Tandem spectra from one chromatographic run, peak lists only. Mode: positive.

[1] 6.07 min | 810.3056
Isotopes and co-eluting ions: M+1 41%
peak,mz,relative abundance
1,104.1109,3
2,296.0789,45
3,361.2267,2
4,553.1948,100
5,810.3066,44

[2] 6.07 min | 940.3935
peak,mz,relative abundance
1,104.1066,3
2,296.0741,16
3,361.2267,3
4,537.2079,3
5,553.1948,51
6,683.2734,5
7,735.2521,4
8,794.0112,3
9,794.3241,100
10,802.3214,5
11,810.3106,36
12,844.2390,3
13,922.3854,3
14,940.3861,29

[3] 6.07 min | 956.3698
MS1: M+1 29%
peak,mz,relative abundance
1,104.1124,3
2,236.9583,3
3,537.2177,6
4,539.1673,3
5,553.1882,3
6,615.0070,3
7,699.2651,10
8,707.1809,4
9,735.2596,3
10,751.2172,10
11,794.3201,14
12,810.3106,15
13,940.3948,6
14,956.3735,100

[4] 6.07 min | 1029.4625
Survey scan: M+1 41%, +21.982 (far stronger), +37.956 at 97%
peak,mz,relative abundance
1,95.0371,2
2,158.1689,2
3,258.1229,4
4,361.2240,2
5,487.2227,2
6,513.6574,2
7,515.2384,84
8,516.2406,2
9,542.2457,2
10,699.2578,2
11,772.3527,79
12,796.2780,3
13,956.3865,9
14,1029.4564,100

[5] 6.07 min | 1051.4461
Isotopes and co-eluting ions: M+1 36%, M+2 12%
peak,mz,relative abundance
1,537.2177,1
2,794.3360,50
3,1051.4465,100

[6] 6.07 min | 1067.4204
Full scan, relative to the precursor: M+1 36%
peak,mz,relative abundance
1,537.2209,3
2,553.1915,6
3,794.3400,69
4,810.3066,46
5,1051.4510,100
6,1067.4247,44

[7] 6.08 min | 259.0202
peak,mz,relative abundance
1,60.0828,7
2,61.0859,3
3,86.0989,12
4,87.1021,19
5,98.9875,4
6,104.1109,54
7,105.1143,100
8,125.0050,43
9,126.0079,10
10,166.0685,3
11,167.0715,5
12,184.0795,5
13,185.0838,9

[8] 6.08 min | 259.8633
peak,mz,relative abundance
1,60.0817,11
2,86.0989,30
3,87.1007,7
4,104.1095,100
5,105.1143,26
6,106.1137,26
7,125.0034,25
8,126.0047,7
9,127.0069,27
10,166.0667,5
11,168.0721,4
12,184.0776,5
13,185.0838,4
14,186.0832,10

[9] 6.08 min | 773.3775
peak,mz,relative abundance
1,104.1109,11
2,106.1151,2
3,125.0050,3
4,258.1229,16
5,259.1241,7
6,515.2289,45
7,516.2374,100

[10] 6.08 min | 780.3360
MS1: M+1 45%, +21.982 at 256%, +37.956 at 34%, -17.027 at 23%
peak,mz,relative abundance
1,104.1081,2
2,258.1206,4
3,259.1219,3
4,280.1080,2
5,296.0765,2
6,310.1321,5
7,369.1978,2
8,464.1469,4
9,515.2321,9
10,516.2374,30
11,521.6158,2
12,522.2226,4
13,523.2251,100
14,537.2241,8

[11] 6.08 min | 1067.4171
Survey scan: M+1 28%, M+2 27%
peak,mz,relative abundance
1,296.0862,2
2,523.2219,3
3,553.1849,11
4,794.3241,2
5,810.3146,91
6,811.2990,2
7,1008.3144,2
8,1067.4154,100

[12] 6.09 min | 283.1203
peak,mz,relative abundance
1,60.0838,4
2,71.0737,8
3,80.9807,4
4,86.1002,100
5,98.9888,4
6,100.0473,23
7,104.1080,8
8,125.0064,40
9,166.0665,16
10,184.0793,29
11,206.0341,10
12,235.0970,6
13,265.1101,25
14,283.1217,11

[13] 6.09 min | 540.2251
peak,mz,relative abundance
1,104.1108,100
2,105.1127,21
3,130.0579,14
4,176.0462,14
5,221.0295,28
6,222.0231,14
7,223.0399,14
8,258.1226,28
9,280.1053,95
10,281.1011,97
11,282.1152,77
12,283.1146,66
13,522.2285,21
14,540.2311,21

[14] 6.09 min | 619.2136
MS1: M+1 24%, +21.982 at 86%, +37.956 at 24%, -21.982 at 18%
peak,mz,relative abundance
1,104.1065,31
2,258.1204,67
3,280.1030,16
4,281.1035,10
5,310.1343,17
6,344.0862,13
7,361.2156,10
8,362.1029,55
9,369.2083,12
10,456.0975,10
11,464.1373,15
12,523.2117,100
13,537.2040,12
14,601.1962,10

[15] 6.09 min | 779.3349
peak,mz,relative abundance
1,104.1065,16
2,258.1226,39
3,265.1192,16
4,280.1077,16
5,335.1048,16
6,362.0949,23
7,369.2110,16
8,379.1934,16
9,464.1343,16
10,515.2379,16
11,522.2253,100
12,523.2117,39
13,652.8242,16
14,723.2587,16

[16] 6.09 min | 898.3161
peak,mz,relative abundance
1,258.1249,4
2,280.1077,4
3,384.0886,4
4,522.2189,4
5,537.2008,6
6,545.2010,25
7,641.1849,28
8,749.3802,4
9,794.3233,4
10,799.8861,4
11,801.3376,4
12,802.3205,100
13,811.2942,6
14,898.3255,22

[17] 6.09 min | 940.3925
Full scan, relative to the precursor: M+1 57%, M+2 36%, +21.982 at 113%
peak,mz,relative abundance
1,104.1080,4
2,683.2764,4
3,691.2122,2
4,735.2475,6
5,794.3154,100
6,802.3325,4
7,940.3809,29

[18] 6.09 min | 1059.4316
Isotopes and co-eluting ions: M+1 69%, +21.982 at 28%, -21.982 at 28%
peak,mz,relative abundance
1,104.1065,7
2,182.9180,5
3,207.2098,5
4,265.8314,5
5,280.1030,5
6,438.7732,5
7,515.2379,5
8,537.2073,5
9,794.3312,38
10,802.3364,56
11,810.3298,9
12,940.4197,12
13,1051.4409,12
14,1059.4218,100

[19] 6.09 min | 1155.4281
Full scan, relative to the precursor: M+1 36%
peak,mz,relative abundance
1,104.1080,10
2,263.2917,10
3,265.0208,10
4,361.2156,10
5,460.0951,10
6,794.3391,15
7,802.3165,38
8,898.3129,24
9,942.4032,10
10,956.2986,10
11,958.3510,10
12,1009.2552,10
13,1059.4401,100
14,1155.4326,64

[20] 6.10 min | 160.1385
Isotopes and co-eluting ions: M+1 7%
peak,mz,relative abundance
1,43.0213,7
2,44.0505,3
3,45.0589,5
4,55.0563,100
5,58.0662,11
6,59.0502,24
7,60.0828,74
8,83.0540,39
9,101.0619,31
10,160.1420,5

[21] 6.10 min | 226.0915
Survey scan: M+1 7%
peak,mz,relative abundance
1,43.0203,3
2,55.0542,8
3,59.0523,6
4,60.0817,13
5,71.0761,22
6,86.0976,100
7,98.9888,13
8,101.0648,5
9,104.1108,27
10,122.9861,17
11,124.0091,14
12,125.0049,48
13,166.0665,43
14,167.0150,28

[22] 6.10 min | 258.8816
peak,mz,relative abundance
1,60.0828,7
2,61.0858,4
3,86.0976,14
4,87.1020,20
5,98.9860,4
6,104.1108,65
7,105.1127,100
8,125.0033,43
9,126.0078,11
10,166.0683,3
11,167.0714,6
12,184.0774,5
13,185.0836,11

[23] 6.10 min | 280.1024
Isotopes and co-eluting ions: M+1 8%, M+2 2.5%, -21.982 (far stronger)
peak,mz,relative abundance
1,60.0828,2
2,71.0749,4
3,86.0989,28
4,87.1033,2
5,104.1094,86
6,105.1127,9
7,125.0017,3
8,176.9966,2
9,221.0274,100

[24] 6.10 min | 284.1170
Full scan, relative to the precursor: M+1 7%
peak,mz,relative abundance
1,60.0838,7
2,71.0749,8
3,86.0989,100
4,101.0422,24
5,104.1080,34
6,125.0017,55
7,151.0016,4
8,166.0683,42
9,184.0793,20
10,207.0278,19
11,221.0274,29
12,236.0892,4
13,266.1018,27
14,284.1181,15

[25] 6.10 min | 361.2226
peak,mz,relative abundance
1,60.0828,12
2,71.0725,5
3,86.0976,76
4,104.1094,100
5,125.0049,15
6,166.0665,21
7,178.0245,11
8,184.0774,16
9,206.0321,4
10,227.9867,9
11,265.1078,27
12,266.0055,21
13,284.0186,27
14,343.0910,29

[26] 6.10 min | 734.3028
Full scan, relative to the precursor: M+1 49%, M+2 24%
peak,mz,relative abundance
1,104.1108,7
2,184.0774,3
3,221.0274,3
4,266.0009,3
5,280.1030,34
6,284.0139,3
7,343.0780,3
8,361.0981,3
9,477.1956,22
10,537.2138,100
11,545.1747,4
12,734.3027,29

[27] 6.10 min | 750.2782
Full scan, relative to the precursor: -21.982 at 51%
peak,mz,relative abundance
1,104.1065,18
2,280.1030,56
3,296.0690,57
4,367.2180,9
5,448.1339,9
6,477.1987,14
7,493.1527,14
8,537.2171,100
9,538.2306,9
10,553.1943,31
11,647.1666,9
12,705.2903,14
13,734.3179,18
14,750.2691,28

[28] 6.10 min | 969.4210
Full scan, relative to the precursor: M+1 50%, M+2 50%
peak,mz,relative abundance
1,104.1108,5
2,195.9709,3
3,280.1077,5
4,296.0883,5
5,537.2171,10
6,553.1876,5
7,672.0305,5
8,712.2908,10
9,735.2322,8
10,750.3615,5
11,794.3154,100
12,795.3614,5
13,928.2069,5
14,969.4160,62

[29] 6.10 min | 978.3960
peak,mz,relative abundance
1,104.1080,21
2,159.9233,7
3,181.1168,7
4,216.1323,7
5,234.1670,7
6,263.2826,7
7,280.0936,7
8,296.0908,7
9,537.2073,21
10,618.1401,14
11,721.2531,41
12,729.1743,14
13,794.3312,100
14,969.4554,21

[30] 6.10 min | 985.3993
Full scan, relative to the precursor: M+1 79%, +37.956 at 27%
peak,mz,relative abundance
1,104.1094,7
2,120.0827,3
3,127.8253,7
4,127.9747,3
5,134.0337,3
6,537.2138,7
7,721.2682,7
8,728.2676,17
9,751.2010,7
10,810.2737,10
11,893.7569,7
12,978.3893,7
13,978.5784,7
14,985.4001,100

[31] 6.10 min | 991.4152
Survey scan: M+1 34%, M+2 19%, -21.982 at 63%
peak,mz,relative abundance
1,185.2117,3
2,195.0199,3
3,226.9164,3
4,272.1282,3
5,272.8195,3
6,279.2850,3
7,280.1077,9
8,296.0690,3
9,537.2040,12
10,734.3027,79
11,747.7614,6
12,794.3312,100
13,802.2847,6
14,985.4222,16

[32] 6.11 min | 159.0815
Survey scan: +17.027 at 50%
peak,mz,relative abundance
1,43.0563,4
2,68.0521,4
3,70.0667,100
4,113.0747,6
5,114.0586,3

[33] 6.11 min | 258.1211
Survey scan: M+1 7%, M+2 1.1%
peak,mz,relative abundance
1,60.0828,14
2,71.0749,3
3,86.0989,42
4,98.9874,5
5,104.1137,100
6,125.0049,63
7,166.0702,11
8,184.0813,22

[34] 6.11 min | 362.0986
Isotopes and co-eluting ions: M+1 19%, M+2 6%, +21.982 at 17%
peak,mz,relative abundance
1,60.0828,7
2,71.0737,2
3,86.0989,33
4,104.1109,100
5,125.0049,31
6,166.0684,9
7,179.0235,2
8,184.0813,14
9,228.9810,2
10,266.1042,4
11,266.9990,4
12,285.0096,6
13,344.0863,7
14,362.0950,7

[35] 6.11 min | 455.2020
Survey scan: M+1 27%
peak,mz,relative abundance
1,86.0989,9
2,104.1109,32
3,125.0049,3
4,166.0684,3
5,179.0235,2
6,221.0275,48
7,266.1042,6
8,280.1031,100
9,285.0120,4
10,344.0915,5
11,362.1030,4

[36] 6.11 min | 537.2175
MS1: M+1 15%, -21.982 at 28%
peak,mz,relative abundance
1,104.1094,9
2,221.0254,7
3,280.1031,100
4,537.2140,3

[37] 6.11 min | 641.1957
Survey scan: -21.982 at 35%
peak,mz,relative abundance
1,104.1094,12
2,221.0296,7
3,280.1054,100
4,384.0832,8
5,537.2173,5
6,545.2045,3

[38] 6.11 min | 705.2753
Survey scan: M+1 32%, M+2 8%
peak,mz,relative abundance
1,104.1094,19
2,198.9807,3
3,221.0358,3
4,258.1250,3
5,280.1007,79
6,302.0892,3
7,361.2237,9
8,384.0832,14
9,448.1638,95
10,456.1007,13
11,500.1119,6
12,537.2140,61
13,545.1880,11
14,705.2682,100

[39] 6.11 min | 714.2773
peak,mz,relative abundance
1,104.1094,16
2,280.1054,100
3,436.0927,11
4,448.1609,46
5,456.0917,11
6,457.1608,72
7,504.3133,11
8,511.3218,11
9,537.2173,73
10,539.2028,16
11,545.1913,16
12,568.1019,11
13,705.2719,27
14,714.2728,83

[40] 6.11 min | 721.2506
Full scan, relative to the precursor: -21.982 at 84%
peak,mz,relative abundance
1,104.1094,21
2,176.1674,7
3,217.9606,7
4,221.0358,7
5,226.1127,7
6,280.1007,78
7,296.0788,100
8,456.0917,14
9,457.1578,14
10,464.1254,48
11,537.2075,71
12,538.2210,14
13,553.2010,29
14,714.2578,14

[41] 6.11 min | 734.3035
peak,mz,relative abundance
1,104.1094,7
2,221.0275,5
3,280.1007,49
4,361.2237,4
5,456.0947,2
6,477.1896,28
7,537.2205,100
8,545.1880,2
9,734.3030,37

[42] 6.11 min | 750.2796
peak,mz,relative abundance
1,104.1094,7
2,221.0212,7
3,280.0960,39
4,296.0788,62
5,361.2344,7
6,477.2050,7
7,493.1622,24
8,530.3273,7
9,535.5540,7
10,537.2173,100
11,538.7787,7
12,553.1911,42
13,734.3068,15
14,750.2886,25

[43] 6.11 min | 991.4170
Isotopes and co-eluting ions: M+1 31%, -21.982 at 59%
peak,mz,relative abundance
1,170.1720,5
2,181.1320,5
3,187.8664,5
4,208.0706,5
5,235.9446,5
6,243.1879,5
7,280.1031,16
8,296.0715,11
9,537.2271,21
10,553.1878,11
11,734.2915,49
12,750.2847,11
13,794.3354,68
14,991.4138,100

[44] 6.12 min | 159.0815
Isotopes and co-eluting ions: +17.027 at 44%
peak,mz,relative abundance
1,43.0554,5
2,70.0679,100
3,86.0624,2
4,113.0747,6
5,114.0617,2

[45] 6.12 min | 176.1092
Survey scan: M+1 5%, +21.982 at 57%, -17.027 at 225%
peak,mz,relative abundance
1,70.0679,100
2,113.0747,12

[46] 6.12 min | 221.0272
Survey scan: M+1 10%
peak,mz,relative abundance
1,68.0533,3
2,70.0667,100
3,113.0732,26
4,114.0541,3
5,115.0891,3
6,159.0821,3

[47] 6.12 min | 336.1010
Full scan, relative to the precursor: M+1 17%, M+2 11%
peak,mz,relative abundance
1,60.0839,6
2,86.1002,35
3,104.1094,100
4,122.1103,4
5,125.0002,4
6,166.0666,4
7,166.9624,4
8,182.0941,6
9,184.0832,4
10,184.9747,64
11,202.9854,46
12,214.9583,4
13,262.0619,13
14,336.1038,8

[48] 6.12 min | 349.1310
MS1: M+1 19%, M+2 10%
peak,mz,relative abundance
1,76.0242,15
2,84.0470,42
3,116.0182,8
4,130.0547,55
5,142.0344,81
6,147.0882,7
7,162.0310,13
8,170.0308,37
9,171.0806,100
10,179.0536,7
11,199.0541,6
12,227.0562,11
13,245.0654,25
14,349.1281,13

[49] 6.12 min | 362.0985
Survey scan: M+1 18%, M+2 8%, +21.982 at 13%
peak,mz,relative abundance
1,60.0817,14
2,71.0737,15
3,86.0989,100
4,104.1066,16
5,125.0033,20
6,166.0684,29
7,179.0235,21
8,184.0794,25
9,228.9788,17
10,266.1042,31
11,266.9990,33
12,285.0072,45
13,344.0836,50
14,362.0950,39

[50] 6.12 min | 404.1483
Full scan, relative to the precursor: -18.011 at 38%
peak,mz,relative abundance
1,86.0989,99
2,104.1094,42
3,166.0720,17
4,179.0235,17
5,184.0794,45
6,250.1383,64
7,266.1042,94
8,266.9967,34
9,284.1135,100
10,285.0143,29
11,344.0836,41
12,362.0977,42
13,368.1317,83
14,386.1379,21

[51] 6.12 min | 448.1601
peak,mz,relative abundance
1,86.0963,4
2,104.1080,23
3,191.0446,3
4,198.9827,5
5,221.0275,45
6,280.1007,100
7,284.1087,3

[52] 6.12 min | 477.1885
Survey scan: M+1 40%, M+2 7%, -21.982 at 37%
peak,mz,relative abundance
1,86.1028,2
2,104.1080,36
3,221.0254,45
4,280.1054,100

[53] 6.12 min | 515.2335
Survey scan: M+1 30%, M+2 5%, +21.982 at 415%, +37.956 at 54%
peak,mz,relative abundance
1,104.1094,28
2,258.1182,100
3,280.1031,2

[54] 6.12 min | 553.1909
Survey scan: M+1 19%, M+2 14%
peak,mz,relative abundance
1,104.1094,20
2,237.0014,12
3,258.1182,14
4,296.0763,100

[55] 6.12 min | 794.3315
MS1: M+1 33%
peak,mz,relative abundance
1,104.1094,13
2,237.0014,4
3,258.1159,2
4,279.1560,2
5,280.1054,18
6,281.0989,2
7,296.0812,32
8,361.2344,3
9,537.2173,98
10,734.3068,3
11,791.8737,2
12,794.3315,100

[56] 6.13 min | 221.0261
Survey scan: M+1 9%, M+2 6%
peak,mz,relative abundance
1,55.0187,67
2,84.0482,33
3,104.1094,67
4,134.1004,33
5,138.0595,33
6,139.0637,29
7,139.8486,29
8,141.9020,29
9,142.0242,29
10,157.0835,33
11,161.0770,33
12,189.0992,100
13,203.0574,33
14,204.1181,67

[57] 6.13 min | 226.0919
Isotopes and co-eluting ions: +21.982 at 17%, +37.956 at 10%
peak,mz,relative abundance
1,43.0194,4
2,45.0344,6
3,60.0817,10
4,71.0737,27
5,79.0560,6
6,86.0975,100
7,94.9904,4
8,98.9873,22
9,104.1094,11
10,122.9908,17
11,124.0090,13
12,125.0048,65
13,166.0665,53
14,167.0150,38

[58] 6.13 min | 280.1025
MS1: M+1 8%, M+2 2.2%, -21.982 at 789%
peak,mz,relative abundance
1,86.0988,24
2,104.1094,74
3,221.0274,100

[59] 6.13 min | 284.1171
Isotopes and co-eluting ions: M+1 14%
peak,mz,relative abundance
1,60.0817,6
2,70.0667,4
3,71.0737,6
4,86.0975,94
5,101.0435,26
6,104.1094,79
7,125.0017,49
8,166.0701,31
9,184.0812,12
10,207.0278,21
11,221.0274,100
12,236.0956,6
13,266.1063,26
14,284.1133,29

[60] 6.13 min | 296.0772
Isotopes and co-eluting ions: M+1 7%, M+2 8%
peak,mz,relative abundance
1,60.0806,4
2,86.0975,33
3,104.1094,100
4,236.9991,6

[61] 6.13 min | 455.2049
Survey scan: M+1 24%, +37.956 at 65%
peak,mz,relative abundance
1,86.0988,6
2,104.1108,32
3,221.0253,37
4,280.1029,100

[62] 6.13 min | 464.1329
peak,mz,relative abundance
1,73.0265,4
2,76.0230,4
3,79.9080,4
4,86.0962,8
5,99.8548,4
6,101.1297,4
7,104.1094,57
8,130.0530,4
9,138.1305,4
10,221.0274,28
11,236.9970,39
12,280.1006,100
13,296.0786,95
14,343.0259,8

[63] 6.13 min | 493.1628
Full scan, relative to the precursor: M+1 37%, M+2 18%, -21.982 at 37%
peak,mz,relative abundance
1,50.0135,2
2,68.0556,2
3,86.0975,6
4,87.1019,2
5,104.1094,55
6,196.0948,4
7,221.0294,6
8,222.9873,4
9,237.0013,40
10,256.0202,4
11,280.1006,29
12,281.1129,8
13,296.0762,100
14,433.1392,4

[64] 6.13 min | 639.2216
peak,mz,relative abundance
1,79.0573,23
2,104.1108,58
3,221.0315,23
4,280.1076,100
5,281.1011,23
6,281.2189,23
7,296.0786,58
8,390.0497,46
9,404.0340,23
10,431.9233,23
11,455.1375,23
12,464.1251,35
13,471.1637,23
14,493.1526,58

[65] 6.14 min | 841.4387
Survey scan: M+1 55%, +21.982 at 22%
peak,mz,relative abundance
1,104.1122,1
2,258.1248,1
3,280.1029,1
4,296.0786,1
5,517.2430,1
6,639.3499,1
7,648.6260,1
8,659.6427,1
9,779.0724,1
10,779.4373,1
11,838.8157,1
12,841.4431,100

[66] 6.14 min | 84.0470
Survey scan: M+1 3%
peak,mz,relative abundance
1,40.9227,9
2,41.0406,31
3,41.9104,9
4,42.0351,84
5,43.0212,31
6,44.0179,20
7,45.0495,9
8,46.0654,9
9,55.0218,20
10,56.0524,100
11,68.0521,10
12,69.9526,10
13,71.8924,10
14,84.0482,74

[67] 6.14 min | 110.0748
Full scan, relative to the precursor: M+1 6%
peak,mz,relative abundance
1,42.0351,13
2,45.0306,6
3,49.0619,6
4,54.0329,13
5,55.0416,6
6,56.0513,97
7,66.0372,53
8,68.0486,6
9,69.0516,6
10,81.0477,36
11,82.0516,53
12,83.0616,100
13,93.0486,51
14,110.0760,10

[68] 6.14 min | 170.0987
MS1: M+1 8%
peak,mz,relative abundance
1,42.0360,3
2,56.0503,12
3,66.0338,2
4,68.0509,12
5,80.0525,2
6,81.0452,11
7,83.0629,49
8,95.0617,8
9,96.0728,43
10,97.0796,10
11,107.0639,4
12,109.0771,22
13,124.0904,100
14,125.0755,4

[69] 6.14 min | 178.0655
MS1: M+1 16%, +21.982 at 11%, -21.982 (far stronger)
peak,mz,relative abundance
1,43.0212,10
2,56.0534,10
3,58.0833,10
4,70.0678,80
5,71.0678,40
6,72.0724,20
7,74.0243,20
8,83.0642,30
9,89.0102,30
10,96.0742,20
11,97.0796,20
12,113.0701,30
13,114.0541,20
14,124.0920,100

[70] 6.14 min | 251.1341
peak,mz,relative abundance
1,68.0509,16
2,69.0388,16
3,84.0456,58
4,85.0303,16
5,98.0625,26
6,102.0604,16
7,114.0586,16
8,124.0811,21
9,128.0749,21
10,130.0530,65
11,152.0759,21
12,170.0875,21
13,196.9795,41
14,223.9832,100

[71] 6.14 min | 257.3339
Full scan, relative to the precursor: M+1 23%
peak,mz,relative abundance
1,60.0817,10
2,71.0737,3
3,86.0988,26
4,98.9846,4
5,104.1108,100
6,125.0017,34
7,166.0701,11
8,184.0793,11

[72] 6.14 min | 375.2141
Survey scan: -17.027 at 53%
peak,mz,relative abundance
1,60.0849,21
2,70.0667,21
3,86.0962,21
4,102.0561,21
5,104.1094,68
6,115.0920,31
7,116.0726,21
8,125.0033,31
9,126.1056,31
10,130.0659,21
11,158.0962,31
12,172.1152,31
13,189.1378,42
14,375.2138,100

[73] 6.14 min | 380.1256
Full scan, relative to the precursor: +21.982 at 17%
peak,mz,relative abundance
1,76.0230,30
2,84.0456,15
3,113.0432,23
4,116.1483,15
5,130.0322,23
6,131.0599,15
7,144.0142,23
8,148.0458,80
9,162.0309,30
10,176.0443,15
11,179.0535,15
12,187.0677,15
13,233.0693,100
14,234.0895,30

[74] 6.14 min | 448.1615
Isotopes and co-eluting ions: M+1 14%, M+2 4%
peak,mz,relative abundance
1,71.0879,2
2,76.0267,2
3,86.0988,3
4,104.1079,26
5,129.0629,2
6,142.8579,2
7,191.0542,2
8,198.9886,3
9,221.0294,43
10,279.2427,2
11,280.1053,100
12,301.1494,2
13,302.0841,2

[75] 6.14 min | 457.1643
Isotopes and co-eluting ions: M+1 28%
peak,mz,relative abundance
1,44.0524,4
2,104.1079,32
3,198.9846,11
4,200.0446,11
5,209.7992,7
6,220.0715,7
7,221.0211,24
8,223.0293,7
9,242.0233,7
10,260.0408,14
11,280.1076,100
12,281.1034,7
13,282.1081,11
14,398.0983,7

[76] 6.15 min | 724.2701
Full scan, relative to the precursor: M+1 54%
peak,mz,relative abundance
1,104.1137,5
2,176.2214,2
3,191.0425,2
4,196.1145,2
5,198.9767,2
6,200.0426,2
7,218.0372,2
8,221.0274,12
9,223.9159,2
10,280.1006,100
11,457.1696,5
12,529.2466,5
13,578.1073,5
14,578.9388,5

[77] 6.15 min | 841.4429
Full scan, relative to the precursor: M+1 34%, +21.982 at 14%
peak,mz,relative abundance
1,52.0149,1
2,104.1108,1
3,113.9505,1
4,167.8752,1
5,186.8986,1
6,220.0735,1
7,230.2053,1
8,250.9234,1
9,280.1006,3
10,294.1761,1
11,337.8037,1
12,338.6980,1
13,838.8482,1
14,841.4349,100

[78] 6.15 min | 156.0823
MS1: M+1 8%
peak,mz,relative abundance
1,56.0512,12
2,66.0348,3
3,68.0520,3
4,81.0463,8
5,82.0540,16
6,83.0628,71
7,84.0468,12
8,93.0471,35
9,95.0615,9
10,110.0744,100

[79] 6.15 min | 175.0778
peak,mz,relative abundance
1,42.0350,7
2,56.0523,16
3,60.0565,6
4,70.0665,64
5,74.0265,7
6,82.0552,16
7,83.0628,51
8,84.0828,45
9,88.0408,10
10,93.0457,29
11,95.0642,6
12,110.0758,100
13,112.0798,6
14,147.0248,7

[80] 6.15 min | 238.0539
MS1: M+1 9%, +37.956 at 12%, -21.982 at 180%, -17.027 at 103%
peak,mz,relative abundance
1,49.9468,3
2,63.0509,3
3,70.0677,8
4,74.0265,3
5,79.9694,3
6,80.9565,3
7,84.0803,8
8,85.0781,3
9,97.0822,3
10,108.0432,3
11,115.0406,8
12,126.0596,10
13,176.9981,13
14,195.0116,100

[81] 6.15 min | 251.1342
peak,mz,relative abundance
1,56.0502,13
2,59.0479,13
3,68.0497,13
4,70.0654,13
5,84.0455,61
6,86.0622,13
7,96.0492,20
8,102.0574,20
9,124.0840,20
10,130.0512,66
11,152.0757,20
12,196.9693,36
13,216.0926,20
14,223.9828,100

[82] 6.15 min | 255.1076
peak,mz,relative abundance
1,55.0217,3
2,57.0361,4
3,61.0308,3
4,67.9824,3
5,69.0328,4
6,73.0263,3
7,78.0395,3
8,80.0474,4
9,84.0455,7
10,98.9816,6
11,106.0323,6
12,109.9948,8
13,123.0591,100
14,126.0233,4

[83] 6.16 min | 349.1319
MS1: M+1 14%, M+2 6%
peak,mz,relative abundance
1,76.0241,14
2,84.0455,52
3,126.0580,14
4,130.0544,41
5,142.0340,81
6,147.0827,7
7,153.0686,7
8,162.0288,7
9,170.0341,51
10,171.0802,100
11,199.0576,13
12,227.0620,8
13,229.0719,9
14,245.0692,25

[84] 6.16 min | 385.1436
peak,mz,relative abundance
1,70.0654,10
2,84.0481,7
3,88.0250,22
4,97.0338,7
5,130.0560,7
6,134.0286,83
7,136.0668,100
8,142.0340,13
9,162.0217,7
10,170.0322,7
11,171.0802,13
12,266.1013,16
13,326.0030,13
14,349.1273,10

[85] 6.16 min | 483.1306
peak,mz,relative abundance
1,41.9440,11
2,105.1096,11
3,134.0286,22
4,136.0701,11
5,137.1361,11
6,162.0074,11
7,182.0937,33
8,189.0196,11
9,213.0930,11
10,226.0995,11
11,258.1176,22
12,329.1137,22
13,403.9683,22
14,483.1289,100

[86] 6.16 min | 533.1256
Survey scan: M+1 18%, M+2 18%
peak,mz,relative abundance
1,74.9532,8
2,94.9834,8
3,104.1092,23
4,116.0785,15
5,129.1185,8
6,142.9752,8
7,144.0139,8
8,160.9911,8
9,176.9513,8
10,221.0353,15
11,237.0009,15
12,280.1047,77
13,296.0757,100
14,403.0311,15

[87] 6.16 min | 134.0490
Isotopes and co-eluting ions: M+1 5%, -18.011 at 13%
peak,mz,relative abundance
1,41.0396,8
2,41.9895,8
3,43.0193,35
4,46.0281,26
5,48.0356,8
6,49.9160,8
7,51.9935,8
8,59.9705,9
9,64.9249,18
10,70.0312,18
11,74.0253,100
12,77.0334,9
13,77.9998,9
14,88.0342,9

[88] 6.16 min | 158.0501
peak,mz,relative abundance
1,43.0193,69
2,53.0026,26
3,60.0456,32
4,70.0301,100
5,71.0120,26
6,72.0795,15
7,74.0253,15
8,82.0552,15
9,83.0615,15
10,84.0854,15
11,88.0408,47
12,99.0123,65
13,110.0729,45
14,112.0783,15

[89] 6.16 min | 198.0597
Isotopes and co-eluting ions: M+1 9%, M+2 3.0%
peak,mz,relative abundance
1,42.0350,11
2,44.0504,100
3,54.9873,5
4,61.9964,5
5,66.0154,5
6,70.0701,11
7,83.0576,5
8,84.0880,5
9,95.0629,11
10,98.9788,84
11,110.0581,5
12,130.0079,11
13,138.0692,11
14,153.0686,16

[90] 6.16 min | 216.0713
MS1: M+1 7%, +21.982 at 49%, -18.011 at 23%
peak,mz,relative abundance
1,44.0514,100
2,98.9858,5

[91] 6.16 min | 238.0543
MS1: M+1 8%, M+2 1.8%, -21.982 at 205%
peak,mz,relative abundance
1,70.0654,5
2,115.0391,12
3,120.9712,6
4,126.0564,4
5,146.0024,3
6,176.9981,5
7,195.0097,100

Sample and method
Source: Homo sapiens
Mass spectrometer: ABI Sciex 6600 TripleTOF
Study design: Untargeted metabolomics of MCF-7 breast cancer cells comparing control cells with YEATS4 knockdown cells. The study tests how this histone crotonylation reader affects fatty acid metabolism. Pooled QC samples were also run.
Genotype: wild type
Strain: MCF-7
Material: breast cancer cells
This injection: chromatography: Reversed phase; ACQUITY UPLC BEH Amide (100 x 2.1mm,1.7um)
Study: Untargeted metabolomic profile in control and YEATS4 knockdown MCF-7 cells
Accession: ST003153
